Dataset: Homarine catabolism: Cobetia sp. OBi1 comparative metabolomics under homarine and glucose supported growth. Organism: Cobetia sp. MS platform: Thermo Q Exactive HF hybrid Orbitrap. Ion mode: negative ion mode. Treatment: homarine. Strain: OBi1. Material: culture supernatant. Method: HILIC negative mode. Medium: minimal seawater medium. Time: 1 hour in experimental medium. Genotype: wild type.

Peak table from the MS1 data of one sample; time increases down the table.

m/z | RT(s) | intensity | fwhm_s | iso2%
203.093 | 557 | 8.8e4 | 18 | -
227.146 | 558 | 1.1e5 | 63 | -
170.996 | 558 | 4.5e4 | 11 | -
71.013 | 559 | 3.6e5 | 16 | -
311.903 | 559 | 8.4e4 | 56 | -
219.175 | 559 | 7.9e4 | 9 | -
123.996 | 559 | 5.0e4 | 10 | -
82.960 | 559 | 4.9e4 | 7 | -
481.957 | 559 | 1.6e5 | 10 | -
154.087 | 559 | 4.4e4 | 7 | -
61.017 | 560 | 1.9e5 | 14 | -
116.934 | 560 | 5.2e4 | 6 | -
251.996 | 561 | 8.8e4 | 13 | -
123.928 | 561 | 4.7e4 | 10 | -
405.975 | 561 | 4.7e4 | 7 | -
184.991 | 562 | 9.6e4 | 12 | -
136.936 | 562 | 5.6e4 | 6 | -
111.937 | 562 | 5.3e4 | 7 | -
403.979 | 563 | 3.4e5 | 14 | -
165.040 | 563 | 1.0e5 | 26 | -
269.013 | 563 | 7.2e4 | 9 | -
138.067 | 563 | 6.4e4 | 7 | -
75.994 | 563 | 6.0e4 | 4 | -
239.140 | 564 | 9.0e4 | 80 | -
382.991 | 564 | 7.7e4 | 8 | -
131.036 | 565 | 2.4e5 | 7 | -
122.035 | 565 | 1.1e5 | 13 | -
144.056 | 565 | 1.1e5 | 7 | -
198.079 | 565 | 8.9e4 | 7 | -
114.935 | 565 | 8.2e4 | 6 | -
229.029 | 566 | 9.9e4 | 22 | -
94.992 | 566 | 7.6e4 | 7 | -
143.071 | 566 | 6.1e4 | 5 | -
138.940 | 567 | 5.9e4 | 8 | -
404.980 | 567 | 5.2e4 | 8 | -
293.892 | 568 | 7.7e4 | 9 | -
170.996 | 568 | 6.9e4 | 13 | -
221.155 | 568 | 6.3e4 | 7 | -
249.970 | 569 | 6.8e4 | 13 | -
137.035 | 570 | 9.4e4 | 23 | -
128.034 | 570 | 7.3e4 | 17 | -
61.036 | 571 | 7.7e4 | 9 | -
114.935 | 572 | 8.0e4 | 8 | -
97.971 | 573 | 1.5e5 | 12 | -
86.036 | 573 | 7.1e4 | 9 | -
269.942 | 574 | 3.4e5 | 13 | -
121.051 | 574 | 2.3e5 | 7 | -
347.919 | 574 | 2.3e5 | 13 | -
133.051 | 574 | 2.3e5 | 4 | -
186.078 | 574 | 1.7e5 | 25 | -
162.067 | 574 | 9.5e4 | 15 | -
94.029 | 574 | 7.7e4 | 19 | -
200.997 | 574 | 5.5e4 | 9 | -
79.956 | 575 | 9.3e4 | 18 | -
219.175 | 575 | 7.4e4 | 10 | -
141.000 | 576 | 3.5e5 | 214 | -
179.997 | 576 | 2.3e5 | 9 | -
217.120 | 576 | 9.8e4 | 8 | -
172.007 | 576 | 5.7e4 | 11 | -
179.056 | 577 | 1.6e5 | 10 | -
212.876 | 577 | 1.5e5 | 39 | -
425.897 | 577 | 8.0e4 | 9 | -
201.077 | 577 | 6.8e4 | 5 | -
339.905 | 577 | 6.1e4 | 18 | -
131.036 | 578 | 3.5e5 | 9 | -
157.051 | 578 | 3.3e5 | 10 | -
142.050 | 578 | 3.1e5 | 9 | -
130.040 | 578 | 3.1e5 | 10 | -
118.040 | 578 | 3.0e5 | 7 | -
171.067 | 578 | 2.6e5 | 13 | -
148.051 | 578 | 2.3e5 | 12 | -
150.067 | 578 | 2.3e5 | 30 | -
159.067 | 578 | 2.0e5 | 15 | -
90.009 | 578 | 1.7e5 | 5 | -
144.056 | 578 | 1.6e5 | 7 | -
96.056 | 578 | 1.3e5 | 13 | -
138.067 | 578 | 1.2e5 | 18 | -
175.062 | 578 | 1.1e5 | 40 | -
198.078 | 578 | 1.0e5 | 10 | -
211.067 | 578 | 7.8e4 | 9 | -
182.043 | 578 | 7.4e4 | 10 | -
61.001 | 579 | 3.2e5 | 59 | -
63.961 | 579 | 6.5e4 | 19 | -
116.071 | 580 | 1.4e5 | 13 | -
87.019 | 581 | 1.1e5 | 25 | -
117.091 | 581 | 8.9e4 | 22 | -
391.909 | 581 | 6.7e4 | 13 | -
123.930 | 581 | 5.3e4 | 19 | -
211.278 | 582 | 1.6e5 | 22 | -
195.906 | 582 | 1.4e5 | 12 | -
187.061 | 582 | 1.2e5 | 33 | -
61.027 | 582 | 9.1e4 | 74 | -
61.115 | 583 | 2.5e5 | 29 | -
92.024 | 584 | 2.2e5 | 10 | -
99.019 | 584 | 1.4e5 | 17 | -
72.992 | 584 | 1.0e5 | 102 | -
147.067 | 584 | 9.1e4 | 5 | -
82.029 | 585 | 2.1e5 | 14 | -
97.040 | 585 | 1.0e5 | 36 | -
82.960 | 585 | 6.6e4 | 13 | -
124.021 | 585 | 6.6e4 | 18 | -
203.093 | 586 | 1.1e5 | 11 | -
370.870 | 586 | 6.2e4 | 17 | -
148.113 | 587 | 1.3e5 | 33 | -
272.884 | 587 | 1.2e5 | 17 | -
94.992 | 587 | 7.7e4 | 13 | -
201.077 | 588 | 1.1e5 | 15 | -
473.284 | 588 | 9.7e4 | 22 | -
227.143 | 589 | 1.1e5 | 75 | -
227.202 | 589 | 8.7e4 | 17 | -
221.024 | 591 | 2.6e5 | 13 | -
100.039 | 591 | 6.7e4 | 9 | -
61.017 | 593 | 2.2e5 | 18 | -
379.976 | 593 | 1.1e5 | 16 | -
152.035 | 593 | 9.8e4 | 66 | -
336.899 | 593 | 8.3e4 | 14 | -
130.028 | 594 | 1.2e5 | 12 | -
93.017 | 594 | 7.0e4 | 41 | -
63.961 | 594 | 6.4e4 | 11 | -
72.008 | 595 | 7.8e4 | 27 | -
248.080 | 596 | 5.5e4 | 6 | -
118.050 | 597 | 1.0e5 | 12 | -
127.025 | 597 | 9.0e4 | 17 | -
293.892 | 597 | 7.5e4 | 7 | -
301.998 | 598 | 1.8e5 | 14 | -
283.630 | 598 | 7.9e4 | 6 | -
136.942 | 598 | 7.4e4 | 12 | -
125.899 | 598 | 5.5e4 | 10 | -
195.906 | 599 | 1.0e5 | 51 | -
246.016 | 599 | 1.0e5 | 16 | -
200.997 | 599 | 7.0e4 | 16 | -
82.029 | 600 | 2.8e5 | 10 | -
111.055 | 600 | 2.6e5 | 8 | -
123.056 | 600 | 2.2e5 | 11 | -
110.035 | 600 | 2.1e5 | 11 | -
124.051 | 600 | 1.7e5 | 9 | -
97.040 | 600 | 1.6e5 | 4 | -
125.035 | 600 | 1.2e5 | 16 | -
87.019 | 600 | 9.1e4 | 7 | -
100.039 | 600 | 8.9e4 | 8 | -
121.040 | 600 | 8.4e4 | 9 | -
167.057 | 600 | 7.2e4 | 29 | -
168.050 | 600 | 6.1e4 | 14 | -
94.992 | 601 | 9.6e4 | 29 | -
158.017 | 601 | 6.3e4 | 6 | -
147.067 | 602 | 1.1e5 | 16 | -
79.956 | 602 | 1.0e5 | 13 | -
391.909 | 602 | 7.3e4 | 17 | -
370.870 | 602 | 6.9e4 | 10 | -
201.078 | 602 | 6.6e4 | 7 | -
273.008 | 604 | 9.5e4 | 12 | -
136.936 | 604 | 6.4e4 | 6 | -
239.140 | 605 | 1.0e5 | 18 | -
249.971 | 605 | 6.4e4 | 8 | -
129.030 | 605 | 5.1e4 | 12 | -
61.036 | 606 | 8.1e4 | 17 | -
219.175 | 606 | 8.0e4 | 11 | -
181.071 | 608 | 1.0e5 | 20 | -
96.969 | 608 | 7.8e4 | 74 | -
114.935 | 608 | 7.3e4 | 8 | -
212.238 | 608 | 5.3e4 | 8 | -
165.040 | 609 | 2.3e5 | 12 | -
143.034 | 609 | 1.2e5 | 12 | -
413.054 | 609 | 1.1e5 | 18 | -
199.007 | 609 | 1.0e5 | 11 | -
212.938 | 611 | 1.0e5 | 20 | -
115.003 | 611 | 8.7e4 | 26 | -
293.892 | 612 | 7.7e4 | 8 | -
117.091 | 612 | 7.4e4 | 27 | -
297.154 | 612 | 8.6e4 | 35 | -
252.931 | 612 | 5.6e4 | 8 | -
121.051 | 613 | 2.0e5 | 9 | -
61.002 | 613 | 1.3e5 | 10 | -
139.937 | 614 | 1.9e5 | 52 | -
128.034 | 614 | 8.9e4 | 22 | -
172.007 | 614 | 6.6e4 | 7 | -
114.935 | 614 | 5.7e4 | 10 | -
114.004 | 615 | 2.5e5 | 11 | -
96.984 | 615 | 2.2e5 | 258 | -
239.140 | 615 | 6.0e4 | 24 | -
134.972 | 615 | 5.2e4 | 11 | -
190.073 | 616 | 8.3e4 | 13 | -
236.953 | 616 | 6.8e4 | 15 | -
186.933 | 616 | 5.9e4 | 12 | -
109.941 | 617 | 2.0e5 | 63 | -
111.937 | 617 | 8.9e4 | 73 | -
65.013 | 618 | 3.5e5 | 7 | -
131.035 | 618 | 3.5e5 | 4 | -
157.051 | 618 | 2.9e5 | 10 | -
107.043 | 618 | 2.2e5 | 10 | -
108.056 | 618 | 7.5e4 | 9 | -
473.284 | 619 | 7.2e4 | 11 | -
233.924 | 620 | 1.8e5 | 65 | -
107.024 | 620 | 1.7e5 | 7 | -
138.943 | 620 | 4.9e4 | 7 | -
312.900 | 621 | 8.2e4 | 50 | -
219.175 | 621 | 6.1e4 | 5 | -
61.998 | 623 | 2.2e5 | 40 | -
94.029 | 623 | 1.6e5 | 27 | -
413.054 | 623 | 9.4e4 | 13 | -
336.899 | 623 | 9.1e4 | 38 | -
277.072 | 623 | 6.4e4 | 10 | -
123.997 | 623 | 5.3e4 | 10 | -
114.935 | 624 | 9.7e4 | 14 | -
152.035 | 624 | 7.9e4 | 11 | -
133.991 | 624 | 7.0e4 | 8 | -
68.013 | 627 | 3.6e5 | 6 | -
92.024 | 627 | 3.6e5 | 12 | -
82.029 | 627 | 3.4e5 | 6 | -
82.040 | 627 | 3.4e5 | 7 | -
95.024 | 627 | 2.0e5 | 13 | -
65.997 | 627 | 1.7e5 | 17 | -
203.093 | 627 | 1.4e5 | 8 | -
138.067 | 627 | 1.3e5 | 9 | -
67.029 | 627 | 1.0e5 | 18 | -
136.942 | 627 | 6.5e4 | 34 | -
159.011 | 627 | 6.1e4 | 12 | -
61.001 | 628 | 3.6e5 | 60 | -
68.024 | 628 | 1.0e5 | 6 | -
124.020 | 628 | 5.4e4 | 11 | -
138.019 | 629 | 2.8e5 | 24 | -
111.019 | 629 | 9.5e4 | 26 | -
293.892 | 629 | 7.4e4 | 5 | -
63.961 | 630 | 7.1e4 | 7 | -
132.984 | 630 | 5.9e4 | 7 | -
136.948 | 630 | 1.1e5 | 72 | -
391.909 | 630 | 9.0e4 | 32 | -
118.040 | 631 | 3.7e5 | 7 | -
134.035 | 631 | 3.1e5 | 4 | -
163.062 | 631 | 3.0e5 | 9 | -
133.051 | 631 | 2.9e5 | 6 | -
136.051 | 631 | 2.9e5 | 9 | -
186.078 | 631 | 2.6e5 | 20 | -
159.066 | 631 | 2.6e5 | 9 | -
150.067 | 631 | 2.1e5 | 28 | -
198.079 | 631 | 2.1e5 | 7 | -
187.062 | 631 | 1.9e5 | 8 | -
189.078 | 631 | 1.8e5 | 11 | -
147.067 | 631 | 1.7e5 | 10 | -
162.067 | 631 | 1.7e5 | 11 | -
144.056 | 631 | 1.5e5 | 5 | -
173.046 | 631 | 1.4e5 | 9 | -
146.072 | 631 | 1.4e5 | 27 | -
96.056 | 631 | 1.4e5 | 19 | -
121.040 | 631 | 1.3e5 | 18 | -
146.035 | 631 | 9.6e4 | 11 | -
185.082 | 631 | 9.2e4 | 7 | -
173.083 | 631 | 8.8e4 | 14 | -
72.992 | 631 | 8.2e4 | 29 | -
147.029 | 631 | 5.9e4 | 21 | -
311.903 | 632 | 1.4e5 | 105 | -
227.141 | 632 | 1.2e5 | 9 | -
248.080 | 632 | 6.0e4 | 12 | -
87.019 | 633 | 8.8e4 | 40 | -
191.507 | 633 | 8.2e4 | 5 | -
212.238 | 633 | 6.6e4 | 8 | -
61.017 | 634 | 2.0e5 | 9 | -
184.938 | 634 | 1.5e5 | 38 | -
136.936 | 634 | 7.9e4 | 14 | -
249.971 | 635 | 6.3e4 | 8 | -
128.002 | 636 | 1.0e5 | 11 | -
71.013 | 636 | 9.5e4 | 21 | -
114.935 | 636 | 8.7e4 | 5 | -
473.284 | 638 | 8.8e4 | 9 | -
314.931 | 638 | 7.1e4 | 5 | -
258.922 | 639 | 9.0e4 | 10 | -
122.975 | 639 | 7.3e4 | 6 | -
72.008 | 640 | 9.7e4 | 66 | -
146.024 | 640 | 9.2e4 | 58 | -
82.960 | 640 | 8.1e4 | 19 | -
200.997 | 640 | 7.4e4 | 18 | -
234.922 | 641 | 1.4e5 | 25 | -
117.928 | 641 | 1.0e5 | 67 | -
115.003 | 641 | 9.5e4 | 39 | -
114.935 | 641 | 8.5e4 | 19 | -
370.870 | 642 | 1.0e5 | 36 | -
215.083 | 642 | 6.5e4 | 9 | -
293.892 | 643 | 5.7e4 | 10 | -
63.991 | 644 | 1.2e5 | 97 | -
283.630 | 644 | 8.0e4 | 63 | -
194.940 | 645 | 2.4e5 | 150 | -
286.913 | 645 | 1.3e5 | 18 | -
61.036 | 645 | 1.0e5 | 20 | -
136.942 | 646 | 5.4e4 | 6 | -
138.940 | 647 | 7.0e4 | 13 | -
96.969 | 647 | 6.5e4 | 13 | -
177.078 | 647 | 6.2e4 | 5 | -
249.971 | 648 | 9.2e4 | 41 | -
314.931 | 648 | 6.5e4 | 6 | -
147.067 | 649 | 1.2e5 | 12 | -
172.062 | 649 | 7.3e4 | 8 | -
65.013 | 650 | 3.6e5 | 6 | -
82.029 | 650 | 2.8e5 | 11 | -
138.067 | 650 | 1.3e5 | 25 | -
108.019 | 651 | 1.1e5 | 15 | -
125.035 | 651 | 1.1e5 | 11 | -
149.046 | 651 | 1.0e5 | 9 | -
96.056 | 651 | 1.0e5 | 12 | -
216.089 | 651 | 8.1e4 | 10 | -
108.056 | 651 | 6.7e4 | 5 | -
96.008 | 651 | 6.4e4 | 13 | -
90.009 | 651 | 6.0e4 | 8 | -
148.961 | 651 | 6.0e4 | 8 | -
93.017 | 651 | 4.7e4 | 8 | -
195.906 | 652 | 9.8e4 | 46 | -
210.932 | 652 | 8.4e4 | 5 | -
124.017 | 653 | 5.8e4 | 9 | -
221.155 | 653 | 5.3e4 | 6 | -
159.011 | 653 | 5.0e4 | 8 | -
65.997 | 654 | 1.5e5 | 13 | -
198.078 | 654 | 8.7e4 | 26 | -
99.008 | 654 | 6.5e4 | 10 | -
72.992 | 655 | 9.0e4 | 13 | -
195.051 | 655 | 4.9e4 | 14 | -
336.328 | 656 | 8.3e4 | 13 | -
133.051 | 657 | 1.8e5 | 12 | -
129.055 | 657 | 1.2e5 | 22 | -
132.984 | 657 | 8.1e4 | 13 | -
370.870 | 657 | 6.7e4 | 5 | -
473.284 | 658 | 7.9e4 | 15 | -
146.097 | 658 | 6.6e4 | 8 | -
391.909 | 658 | 6.4e4 | 6 | -
63.961 | 658 | 6.2e4 | 7 | -
61.027 | 659 | 9.2e4 | 70 | -
103.998 | 659 | 4.8e4 | 11 | -
312.900 | 659 | 7.5e4 | 9 | -
373.024 | 660 | 1.6e5 | 14 | -
242.997 | 660 | 7.0e4 | 18 | -
314.931 | 660 | 6.8e4 | 6 | -
173.045 | 661 | 1.2e5 | 18 | -
227.058 | 661 | 1.0e5 | 15 | -
123.056 | 662 | 2.4e5 | 26 | -
122.035 | 662 | 1.7e5 | 6 | -
121.040 | 662 | 1.1e5 | 17 | -
87.019 | 662 | 9.1e4 | 48 | -
162.960 | 662 | 5.1e4 | 7 | -
143.034 | 663 | 5.0e4 | 10 | -
139.032 | 664 | 5.5e4 | 6 | -
391.909 | 664 | 5.4e4 | 6 | -
337.907 | 665 | 1.1e5 | 52 | -
161.045 | 666 | 2.6e5 | 17 | -
147.029 | 666 | 8.8e4 | 15 | -
137.035 | 666 | 8.2e4 | 18 | -
135.035 | 666 | 6.6e4 | 41 | -
123.994 | 666 | 5.2e4 | 19 | -
96.056 | 666 | 5.1e4 | 8 | -
61.001 | 667 | 1.9e5 | 4 | -
172.007 | 667 | 7.0e4 | 8 | -
72.992 | 667 | 6.8e4 | 6 | -
227.202 | 667 | 6.4e4 | 14 | -
312.900 | 669 | 7.5e4 | 15 | -
227.144 | 669 | 6.6e4 | 12 | -
236.953 | 670 | 5.4e4 | 7 | -
200.997 | 671 | 6.5e4 | 11 | -
215.068 | 672 | 1.7e5 | 15 | -
162.960 | 672 | 5.5e4 | 9 | -
114.004 | 673 | 2.6e5 | 14 | -
184.020 | 673 | 6.1e4 | 13 | -
248.080 | 673 | 6.0e4 | 13 | -
402.984 | 674 | 1.4e5 | 12 | -
480.962 | 674 | 1.1e5 | 13 | -
93.017 | 674 | 5.9e4 | 6 | -
157.012 | 675 | 1.4e5 | 102 | -
370.870 | 676 | 7.1e4 | 16 | -
134.972 | 676 | 6.6e4 | 8 | -
158.016 | 676 | 6.5e4 | 8 | -
117.091 | 677 | 8.6e4 | 54 | -
283.630 | 677 | 7.8e4 | 31 | -
155.946 | 678 | 3.1e5 | 139 | -
133.991 | 678 | 5.8e4 | 6 | -
124.016 | 678 | 5.6e4 | 12 | -
72.992 | 678 | 5.5e4 | 11 | -
120.056 | 679 | 3.5e5 | 4 | -
136.051 | 679 | 3.4e5 | 7 | -
150.067 | 679 | 3.4e5 | 5 | -
105.045 | 679 | 3.4e5 | 4 | -
68.013 | 679 | 3.4e5 | 7 | -
134.035 | 679 | 3.1e5 | 5 | -
121.051 | 679 | 3.1e5 | 4 | -
82.029 | 679 | 2.9e5 | 7 | -
123.055 | 679 | 2.7e5 | 5 | -
111.055 | 679 | 2.2e5 | 4 | -
118.040 | 679 | 2.1e5 | 7 | -
124.051 | 679 | 2.0e5 | 6 | -
138.067 | 679 | 2.0e5 | 7 | -
175.062 | 679 | 2.0e5 | 5 | -
110.035 | 679 | 2.0e5 | 5 | -
104.034 | 679 | 1.9e5 | 13 | -
111.019 | 679 | 1.2e5 | 13 | -
252.931 | 679 | 6.6e4 | 25 | -
163.062 | 680 | 3.5e5 | 6 | -
131.036 | 680 | 3.3e5 | 7 | -
130.040 | 680 | 3.0e5 | 7 | -
171.067 | 680 | 3.0e5 | 5 | -
133.051 | 680 | 2.7e5 | 4 | -
186.078 | 680 | 2.6e5 | 6 | -
95.024 | 680 | 2.5e5 | 5 | -
107.024 | 680 | 2.1e5 | 9 | -
81.045 | 680 | 2.1e5 | 7 | -
65.997 | 680 | 1.7e5 | 7 | -
